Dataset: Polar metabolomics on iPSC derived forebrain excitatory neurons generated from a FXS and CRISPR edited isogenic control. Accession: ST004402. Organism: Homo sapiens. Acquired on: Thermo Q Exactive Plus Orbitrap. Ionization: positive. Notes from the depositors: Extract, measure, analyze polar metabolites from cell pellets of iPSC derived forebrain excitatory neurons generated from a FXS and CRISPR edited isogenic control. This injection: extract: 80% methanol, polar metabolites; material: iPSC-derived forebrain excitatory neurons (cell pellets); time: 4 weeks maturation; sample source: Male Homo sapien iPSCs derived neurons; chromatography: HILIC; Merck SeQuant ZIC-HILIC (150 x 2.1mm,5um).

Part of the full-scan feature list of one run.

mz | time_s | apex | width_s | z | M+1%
165.139 | 359 | 6.0e4 | 48 | - | -
112.076 | 359 | 5.3e4 | 42 | - | -
185.092 | 359 | 4.8e4 | 41 | - | -
111.044 | 359 | 4.0e4 | 9 | - | -
108.056 | 359 | 3.7e4 | 38 | - | -
190.107 | 360 | 3.2e5 | 110 | - | -
132.081 | 360 | 2.9e5 | 13 | - | -
206.025 | 360 | 1.7e5 | 38 | - | -
494.157 | 360 | 1.6e5 | 10 | - | -
291.070 | 360 | 1.1e5 | 13 | - | -
193.095 | 360 | 9.3e4 | 17 | - | -
189.087 | 360 | 8.0e4 | 13 | - | -
72.045 | 360 | 7.8e4 | 51 | - | -
213.160 | 360 | 7.7e4 | 49 | - | -
228.123 | 360 | 6.3e4 | 32 | - | -
160.076 | 360 | 6.0e4 | 16 | - | -
192.102 | 360 | 5.3e4 | 45 | - | -
102.067 | 360 | 4.4e4 | 33 | - | -
179.154 | 360 | 4.2e4 | 30 | - | -
105.070 | 360 | 3.7e4 | 12 | - | -
216.123 | 360 | 3.6e4 | 13 | - | -
118.065 | 362 | 4.1e5 | 17 | - | -
249.061 | 362 | 3.2e5 | 12 | - | -
168.150 | 362 | 1.4e5 | 56 | - | -
118.082 | 362 | 1.3e5 | 6 | - | -
227.079 | 362 | 1.0e5 | 10 | - | -
155.054 | 362 | 9.7e4 | 9 | - | -
186.076 | 362 | 9.0e4 | 22 | - | -
88.113 | 362 | 7.0e4 | 45 | - | -
234.149 | 362 | 3.9e4 | 29 | - | -
125.071 | 363 | 4.1e5 | 192 | - | -
134.118 | 363 | 1.3e5 | 32 | - | -
251.054 | 363 | 1.3e5 | 38 | - | -
240.180 | 363 | 9.0e4 | 52 | - | -
175.144 | 363 | 6.5e4 | 46 | - | -
103.087 | 363 | 6.4e4 | 46 | - | -
105.074 | 363 | 6.1e4 | 49 | - | -
181.108 | 363 | 5.5e4 | 43 | - | -
161.071 | 363 | 5.1e4 | 36 | - | -
157.170 | 363 | 4.2e4 | 25 | - | -
